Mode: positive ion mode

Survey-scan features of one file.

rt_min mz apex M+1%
2.11 129.536 2.6e3 -
2.11 218.977 2.5e3 -
2.11 383.025 2.4e3 -
2.11 195.121 1.2e4 -
2.11 233.077 8.1e3 -
2.11 231.910 3.8e3 -
2.11 201.128 3.7e3 -
2.11 351.699 3.4e3 -
2.11 150.051 3.2e3 -
2.11 138.541 2.4e3 -
2.12 424.722 2.8e3 38
2.13 334.113 5.6e3 -
2.13 180.088 2.3e3 -
2.14 274.165 6.6e3 -
2.14 406.095 2.8e3 -
2.14 310.177 2.5e3 -
2.14 468.069 2.4e3 -
2.14 234.078 2.4e3 -
2.15 409.174 6.5e3 42
2.15 402.212 3.6e3 33
2.15 803.413 3.3e3 37
2.15 81.520 3.0e3 -
2.15 424.195 1.6e4 44
2.15 413.203 3.9e3 41
2.15 432.179 2.6e3 -
2.16 450.264 4.7e3 60
2.16 239.969 6.6e3 17
2.16 275.987 2.3e3 -
2.17 431.534 5.0e3 65
2.17 635.802 2.9e3 57
2.17 220.023 6.0e3 -
2.18 139.018 1.2e4 -
2.19 272.936 6.3e3 -
2.19 202.013 6.0e3 -
2.19 408.884 3.6e3 66
2.19 406.234 2.2e3 60
2.19 236.992 3.1e3 -
2.19 343.127 2.3e3 -
2.20 279.092 6.0e3 -
2.20 126.095 2.8e3 -
2.20 302.925 2.3e3 -
2.21 257.975 9.9e3 -
2.21 271.920 3.1e3 -
2.21 239.966 7.2e3 -
2.22 173.080 6.3e3 -
2.22 334.159 3.6e3 -
2.22 591.306 2.9e3 40
2.22 254.135 9.8e3 13
2.22 195.063 5.8e3 -
2.22 297.169 3.9e3 34
2.22 482.759 3.6e3 60
2.23 394.864 4.0e3 56
2.23 217.101 3.5e3 -
2.23 365.211 4.7e3 41
2.23 282.903 2.9e3 -
2.24 485.360 4.0e3 31
2.24 472.757 2.7e3 -
2.26 420.255 2.5e3 -
2.26 257.979 1.0e4 -
2.26 218.151 5.7e3 -
2.26 391.228 5.1e3 49
2.27 293.686 3.7e3 29
2.27 515.740 3.1e3 52
2.27 296.133 2.9e3 -
2.27 328.685 2.5e3 41
2.28 229.152 5.2e3 -
2.28 142.976 1.4e4 -
2.28 454.740 3.9e3 35
2.28 181.070 3.1e3 -
2.29 500.924 5.0e3 86
2.29 529.287 3.5e3 81
2.29 462.267 3.7e3 73
2.29 173.930 2.4e3 -
2.30 618.145 6.8e3 28
2.30 201.110 3.6e3 -
2.30 636.296 3.3e3 64
2.30 282.907 3.1e3 -
2.30 320.078 1.3e4 10
2.30 230.141 4.5e3 -
2.30 360.019 2.5e3 -
2.30 544.055 2.4e3 -
2.30 330.200 2.2e3 -
2.31 257.979 9.7e3 -
2.31 477.257 9.2e3 80
2.31 375.186 5.3e3 -
2.31 715.374 2.4e3 49
2.31 353.218 3.1e3 -
2.32 524.958 2.4e3 -
2.32 569.319 2.3e3 -
2.32 258.130 2.4e3 -
2.33 346.222 1.3e4 17
2.33 434.571 3.8e3 57
2.33 348.175 3.6e3 25
2.33 302.199 3.4e3 -
2.33 229.155 1.0e4 -
2.33 435.237 5.5e3 48
2.33 341.015 3.6e3 -
2.33 586.546 3.0e3 -
2.33 236.999 2.8e3 -
2.34 159.092 1.7e4 -
